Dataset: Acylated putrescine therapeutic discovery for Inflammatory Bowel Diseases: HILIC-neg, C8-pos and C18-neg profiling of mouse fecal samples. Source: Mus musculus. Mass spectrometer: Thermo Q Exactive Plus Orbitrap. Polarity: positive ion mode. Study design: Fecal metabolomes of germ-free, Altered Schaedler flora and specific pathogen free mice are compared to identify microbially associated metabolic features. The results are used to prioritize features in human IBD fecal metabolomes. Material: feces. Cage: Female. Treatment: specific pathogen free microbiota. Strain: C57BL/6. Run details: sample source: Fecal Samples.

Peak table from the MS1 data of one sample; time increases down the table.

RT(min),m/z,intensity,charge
6.43,605.103,4.2e5,-
6.44,598.416,1.1e6,1
6.45,395.367,6.5e5,1
6.45,605.438,4.6e5,3
6.45,349.241,3.2e5,1
6.46,592.457,1.2e6,1
6.46,664.437,5.2e5,1
6.46,879.720,4.1e5,1
6.46,467.329,3.9e5,1
6.46,431.378,3.4e5,-
6.46,417.229,3.3e5,-
6.46,590.763,3.1e5,3
6.47,391.318,8.8e5,1
6.47,330.337,3.6e5,-
6.48,788.689,1.4e6,-
6.48,494.360,1.0e6,1
6.48,474.430,5.5e5,1
6.48,590.428,5.3e5,-
6.48,674.157,3.9e5,3
6.48,719.635,3.0e5,-
6.48,690.601,4.5e5,1
6.48,561.412,4.0e5,-
6.48,766.706,3.5e5,1
6.49,573.406,1.4e6,1
6.49,393.334,1.0e6,1
6.49,789.692,8.1e5,-
6.49,718.631,5.5e5,-
6.49,575.752,5.0e5,3
6.49,673.822,3.9e5,-
6.49,436.415,5.8e5,1
6.49,759.672,5.6e5,-
6.49,388.378,4.3e5,1
6.49,732.661,4.0e5,1
6.49,303.304,3.8e5,-
6.49,397.379,3.6e5,-
6.50,659.146,4.2e5,3
6.50,339.366,4.0e5,-
6.50,371.351,4.0e5,-
6.50,507.720,3.2e5,3
6.50,496.376,7.9e5,1
6.51,723.600,9.9e5,1
6.51,760.675,3.0e5,-
6.51,621.629,5.4e5,1
6.51,561.077,3.4e5,-
6.52,552.428,1.2e6,1
6.52,396.394,1.1e6,1
6.52,630.463,3.7e5,-
6.52,790.700,3.2e5,1
6.52,659.815,3.2e5,-
6.52,411.431,2.9e5,-
6.52,752.563,8.9e5,2
6.52,446.399,6.7e5,-
6.52,683.152,3.2e5,1
6.52,427.357,4.2e5,-
6.53,448.415,1.3e6,1
6.53,453.370,9.0e5,-
6.53,644.469,4.8e5,3
6.53,413.377,1.7e6,1
6.54,724.682,4.8e5,-
6.54,683.486,4.3e5,-
6.54,839.709,3.5e5,1
6.54,398.363,9.5e5,-
6.54,668.811,5.0e5,-
6.54,546.400,3.4e5,3
6.55,295.300,7.0e5,1
6.55,629.794,3.8e5,3
6.55,418.389,1.7e6,1
6.55,428.352,1.0e6,1
6.55,575.467,3.0e5,1
6.56,425.303,1.5e6,1
6.56,615.119,4.6e5,3
6.56,444.385,5.5e5,-
6.56,653.800,4.6e5,1
6.56,639.460,4.4e5,3
6.56,399.365,3.4e5,-
6.56,668.476,3.3e5,-
6.56,435.325,3.9e5,1
6.56,722.855,3.4e5,-
6.56,443.389,3.0e5,-
6.57,600.778,3.3e5,-
6.57,586.103,3.3e5,-
6.57,971.752,5.6e5,1
6.57,654.135,4.6e5,-
6.58,722.519,3.2e5,-
6.58,922.746,3.9e5,1
6.58,600.445,3.8e5,-
6.59,624.784,3.8e5,-
6.60,263.237,4.7e5,1
6.60,798.494,3.4e5,1
6.60,340.321,1.0e6,1
6.60,281.247,4.4e5,1
6.60,601.386,3.5e5,1
6.60,609.775,3.4e5,1
6.60,585.769,3.0e5,-
6.60,639.125,4.5e5,-
6.61,707.844,3.7e5,-
6.61,323.294,1.3e6,1
6.61,345.276,3.7e5,1
6.61,351.323,3.5e5,-
6.63,410.318,1.5e6,-
6.63,598.416,9.6e5,-
6.63,592.457,9.5e5,1
6.63,708.179,3.8e5,-
6.63,471.381,3.2e5,1
6.63,432.300,4.0e5,-
6.63,610.109,3.3e5,-
6.64,450.358,9.6e5,-
6.64,442.301,9.0e5,1
6.64,433.308,8.9e5,-
6.64,409.311,6.1e5,-
6.64,449.281,6.0e5,-
6.64,693.169,3.7e5,1
6.64,595.434,3.5e5,-
6.64,825.610,3.1e5,1
6.65,678.828,4.5e5,-
6.65,477.369,3.8e5,-
6.66,693.504,3.7e5,-
6.67,595.100,3.7e5,-
6.68,663.818,5.1e5,1
6.68,585.431,7.8e5,1
6.68,649.142,4.1e5,-
6.68,678.493,3.8e5,-
6.68,584.421,3.3e5,-
6.68,679.163,3.0e5,-
6.68,425.339,1.8e6,1
6.68,385.346,6.6e5,1
6.68,527.067,4.2e5,3
6.68,402.373,3.4e5,1
6.68,288.922,3.3e5,-
6.68,638.422,3.3e5,1
6.69,296.220,8.4e5,-
6.69,781.584,7.4e5,2
6.69,381.334,5.9e5,1
6.69,580.759,3.2e5,3
6.70,664.152,4.1e5,3
6.71,350.342,9.5e5,-
6.71,419.348,4.5e5,1
6.71,383.330,3.0e5,1
6.71,649.477,4.8e5,3
6.71,634.801,4.6e5,-
6.71,782.587,3.4e5,-
6.73,634.467,4.4e5,1
6.75,620.126,5.4e5,-
6.75,415.297,3.2e5,1
6.75,591.417,8.3e5,1
6.75,580.434,7.9e5,1
6.75,673.148,3.2e5,3
6.76,450.431,1.7e6,1
6.76,605.116,4.0e5,3
6.76,598.433,3.8e5,-
6.77,658.473,3.2e5,3
6.77,587.428,1.4e6,1
6.77,619.791,4.4e5,1
6.77,741.866,2.9e5,3
6.79,582.473,5.2e5,-
6.79,643.797,4.0e5,3
6.79,590.775,4.0e5,-
6.79,629.457,3.3e5,-
6.79,624.445,8.4e5,1
6.79,727.191,3.6e5,3
6.81,712.516,4.6e5,3
6.81,629.122,3.7e5,-
6.81,575.765,3.9e5,-
6.81,590.441,3.6e5,-
6.81,936.763,4.1e5,-
6.81,614.781,3.4e5,-
6.82,813.514,5.4e5,1
6.82,698.509,3.2e5,-
6.83,567.420,1.4e6,-
6.83,697.840,4.6e5,-
6.83,549.410,3.6e5,-
6.83,854.631,3.5e5,1
6.83,352.357,3.3e5,1
6.83,653.454,1.7e6,1
6.83,423.326,1.5e6,-
6.83,424.333,1.3e6,-
6.83,639.439,3.1e5,1
6.83,614.447,3.1e5,-
6.84,615.402,1.0e6,1
6.84,812.510,9.2e5,-
6.84,447.323,8.8e5,-
6.84,442.368,5.1e5,1
6.84,463.297,3.9e5,1
6.84,698.175,5.2e5,-
6.84,608.488,3.7e5,1
6.84,446.315,3.5e5,-
6.85,585.431,8.9e5,1
6.85,683.165,4.7e5,3
6.85,576.100,3.5e5,3
6.85,433.331,7.8e5,-
6.85,635.451,3.8e5,1
6.85,456.383,3.6e5,1
6.85,448.327,3.1e5,-
6.85,439.321,3.0e5,1
6.85,657.433,7.6e5,1
6.85,669.158,3.5e5,3
6.85,600.106,3.0e5,-
6.86,561.090,3.5e5,3
6.87,832.617,3.2e5,2
6.87,427.358,3.0e5,1
6.87,668.489,5.5e5,3
6.87,423.344,3.4e5,1
6.88,453.370,1.0e6,1
6.88,810.605,9.1e5,-
6.88,413.378,6.4e5,1
6.88,654.148,5.4e5,-
6.89,379.318,5.7e5,1
6.89,547.083,3.5e5,-
6.90,546.415,6.1e5,3
6.90,374.363,3.3e5,1
6.90,597.683,3.0e5,2
6.90,811.106,8.4e5,2
6.90,653.814,7.4e5,-
6.90,654.483,3.7e5,-
6.92,439.355,4.7e5,1
6.92,575.670,3.1e5,-
6.93,746.538,3.6e5,-
6.93,639.139,7.0e5,3
6.93,440.374,5.0e5,1
6.93,732.532,3.2e5,-
6.94,761.214,3.0e5,3
6.94,833.481,3.7e5,1
6.95,624.798,6.5e5,3
6.95,746.873,4.1e5,1
6.95,463.378,3.9e5,-
6.95,564.663,3.3e5,-
6.96,485.360,3.6e5,1
6.96,663.145,3.0e5,1
6.96,747.207,3.2e5,-
6.97,516.478,7.1e5,1
6.97,624.464,5.9e5,-
6.97,609.788,5.9e5,3
6.97,365.339,3.5e5,-
6.97,648.469,3.4e5,3
6.97,905.665,3.2e5,1
6.97,633.794,3.0e5,3
6.97,732.197,5.3e5,-
6.97,717.187,5.1e5,3
6.97,595.781,3.5e5,-
6.97,553.657,3.2e5,-
6.98,405.334,8.0e5,1
6.98,419.328,4.3e5,-
6.98,610.457,4.0e5,-
6.99,682.577,3.7e5,1
6.99,634.461,3.1e5,-
7.00,731.863,4.1e5,-
7.00,717.856,3.8e5,-
7.00,595.112,6.5e5,3
7.00,884.153,4.0e5,2
7.00,542.650,3.4e5,-
7.01,393.334,8.9e5,1
7.01,883.652,3.6e5,1
7.02,702.512,5.9e5,3
7.02,738.534,3.0e5,1
7.02,596.488,1.3e6,1
7.02,580.437,6.1e5,3
7.02,498.288,5.3e5,1
7.02,488.446,3.5e5,1
7.03,383.331,1.2e6,1
7.03,755.560,1.2e6,1
7.03,411.323,5.9e5,1
7.03,480.278,4.8e5,1
7.03,861.638,4.5e5,2
7.03,692.468,3.8e5,1
7.03,421.383,1.4e6,1
7.03,612.193,3.4e5,2
7.04,687.836,6.4e5,3
7.04,566.096,1.1e6,-
7.04,608.432,1.0e6,1
7.04,404.410,9.4e5,1
7.04,480.389,8.1e5,1
7.04,767.710,5.9e5,1
7.04,732.684,4.8e5,1
7.05,840.127,8.8e5,1
7.05,566.430,5.4e5,-
7.05,780.895,3.8e5,-
7.05,581.106,3.3e5,-
7.05,445.367,3.1e5,1
7.05,505.404,4.9e5,1
7.05,565.761,9.3e5,-
7.06,839.626,1.0e6,-
7.06,464.410,9.3e5,1
7.06,469.365,8.2e5,1
7.06,673.161,7.8e5,3
7.06,447.383,5.9e5,1
7.06,371.400,5.8e5,1
7.06,601.187,3.5e5,-
7.06,600.936,3.1e5,-
7.07,362.339,1.1e6,1
7.07,939.596,4.9e5,1
7.07,590.180,4.5e5,-
7.07,934.641,7.6e5,1
7.07,840.628,5.3e5,-
7.08,780.561,3.3e5,-
7.09,658.486,7.2e5,3
7.09,590.430,3.0e5,-
7.10,578.923,3.0e5,2
7.10,781.575,3.1e5,1
7.10,765.885,3.6e5,3
7.11,409.346,6.9e5,1
7.11,579.174,4.4e5,-
7.11,751.210,4.4e5,-
7.11,643.810,8.5e5,3
7.12,556.910,3.7e5,-
7.12,567.916,3.4e5,-
7.12,751.879,3.9e5,-
7.13,498.346,3.5e5,1
7.14,557.160,3.8e5,-
7.14,629.135,8.7e5,3
7.14,736.533,5.2e5,3
7.14,568.167,3.7e5,-
7.14,653.142,3.2e5,-
7.15,416.410,1.7e6,1
7.15,467.386,8.6e5,1
7.15,722.194,8.5e5,1
7.15,751.545,6.0e5,-
7.15,397.415,5.4e5,1
7.15,388.355,1.5e6,1
7.15,399.383,1.3e6,1
7.15,912.673,3.8e5,-
7.15,462.430,3.4e5,-
7.16,721.859,6.4e5,-
7.16,890.659,4.6e5,-
7.16,737.204,4.2e5,-
7.16,653.477,3.9e5,-
7.17,614.460,9.8e5,3
7.17,545.903,3.7e5,2
7.17,638.466,3.1e5,3
7.18,453.370,6.6e5,1
7.18,707.853,6.0e5,-
7.18,913.174,3.9e5,2
7.18,546.154,3.4e5,-
7.18,722.528,5.7e5,-
7.18,535.148,3.2e5,2
7.18,416.388,5.7e5,1
7.18,620.411,4.0e5,1
7.19,891.161,5.0e5,1
7.19,534.897,3.8e5,2
7.19,707.184,8.1e5,3
7.20,604.691,4.4e5,-
7.20,453.334,4.3e5,-
7.20,615.948,3.5e5,-
7.20,626.704,3.1e5,2
7.21,599.784,8.4e5,3
7.22,551.425,1.4e6,-
7.22,397.368,4.6e5,1
7.22,585.109,1.4e6,3
7.22,398.350,5.8e5,-
7.22,419.329,3.4e5,-
7.22,868.647,1.0e6,2
7.22,692.509,9.0e5,3
7.22,600.452,7.5e5,-
7.22,561.415,4.7e5,1
7.22,506.400,3.6e5,1
7.22,446.421,3.5e5,-
7.22,799.908,3.5e5,3
7.22,397.383,3.3e5,-
7.22,604.942,3.0e5,-
7.23,393.334,3.9e5,-
7.23,615.443,3.3e5,-
7.23,678.837,4.0e5,-
7.23,615.697,3.4e5,-
7.24,569.417,5.6e5,1
7.24,678.502,8.2e5,-
7.24,585.778,7.9e5,-
7.24,593.435,3.9e5,-
7.25,677.833,1.0e6,3
7.25,586.112,3.3e5,-
7.25,664.161,3.9e5,-
7.26,416.373,1.9e6,1
7.26,785.233,4.0e5,3
7.26,421.329,3.3e5,1
7.26,663.493,1.2e6,3
7.26,454.389,6.2e5,1
7.26,593.684,4.2e5,2
7.26,593.935,3.3e5,-
7.26,770.558,5.1e5,3
7.27,568.428,1.5e6,-
7.27,478.426,1.3e6,1
7.27,582.929,3.7e5,-
7.27,682.448,6.1e5,1
7.28,599.447,1.4e6,-
7.28,663.158,1.1e6,-
7.28,485.340,3.8e5,1
7.28,672.824,3.0e5,-
7.28,653.454,5.9e5,-
7.28,756.551,4.8e5,-
7.28,582.427,4.3e5,-
7.29,582.678,5.2e5,-
7.29,571.421,4.1e5,-
7.30,964.209,3.5e5,-
7.30,447.347,1.3e6,1
7.30,469.330,5.5e5,-
7.30,634.810,3.6e5,-
7.30,648.817,1.3e6,3
7.30,771.227,3.9e5,-
7.31,963.707,3.0e5,-
7.31,571.671,5.7e5,2
7.31,755.882,5.4e5,3
7.32,648.483,1.1e6,1
